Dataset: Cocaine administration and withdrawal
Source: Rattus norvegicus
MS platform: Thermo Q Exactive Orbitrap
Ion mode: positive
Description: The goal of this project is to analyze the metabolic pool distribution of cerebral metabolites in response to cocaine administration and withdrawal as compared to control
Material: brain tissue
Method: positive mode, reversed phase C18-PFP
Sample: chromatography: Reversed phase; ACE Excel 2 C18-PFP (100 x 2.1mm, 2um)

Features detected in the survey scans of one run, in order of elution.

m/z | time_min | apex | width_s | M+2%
996.6 | 2.94 | 6.1e4 | 4 | -
854.3 | 2.94 | 5.9e4 | 3 | -
885.0 | 2.94 | 5.4e4 | 6 | -
995.6 | 2.94 | 4.9e4 | 3 | -
987.3 | 2.94 | 4.7e4 | 2 | -
920.9 | 2.94 | 4.6e4 | 5 | -
857.4 | 2.94 | 4.3e4 | 3 | -
144.3 | 2.94 | 4.3e4 | 8 | -
849.9 | 2.94 | 3.7e4 | 7 | -
373.2 | 2.94 | 3.7e4 | 6 | -
493.6 | 2.94 | 3.6e4 | 4 | -
566.1 | 2.94 | 3.5e4 | 5 | -
736.0 | 2.94 | 3.3e4 | 3 | -
96.0 | 2.95 | 1.5e5 | 2 | -
486.6 | 2.95 | 1.4e5 | 2 | -
490.6 | 2.95 | 1.2e5 | 2 | -
439.8 | 2.95 | 1.2e5 | 2 | -
198.2 | 2.95 | 1.1e5 | 3 | -
726.9 | 2.95 | 1.1e5 | 3 | -
894.5 | 2.95 | 9.1e4 | 2 | -
807.1 | 2.95 | 9.0e4 | 2 | -
908.2 | 2.95 | 7.2e4 | 1 | -
919.0 | 2.95 | 6.0e4 | 4 | -
387.7 | 2.95 | 5.9e4 | 2 | -
906.0 | 2.95 | 5.9e4 | 4 | -
716.3 | 2.95 | 5.5e4 | 8 | -
935.6 | 2.95 | 5.4e4 | 3 | -
530.1 | 2.95 | 4.7e4 | 3 | -
858.2 | 2.95 | 4.6e4 | 7 | -
300.3 | 2.95 | 4.4e4 | 2 | -
911.4 | 2.95 | 4.3e4 | 4 | -
713.5 | 2.95 | 4.1e4 | 2 | -
903.5 | 2.95 | 3.6e4 | 6 | -
197.1 | 2.96 | 1.5e5 | 2 | -
749.6 | 2.96 | 1.3e5 | 3 | -
438.7 | 2.96 | 1.1e5 | 2 | -
441.8 | 2.96 | 1.0e5 | 2 | -
588.4 | 2.96 | 8.7e4 | 2 | -
875.6 | 2.96 | 8.2e4 | 4 | -
882.7 | 2.96 | 7.7e4 | 3 | -
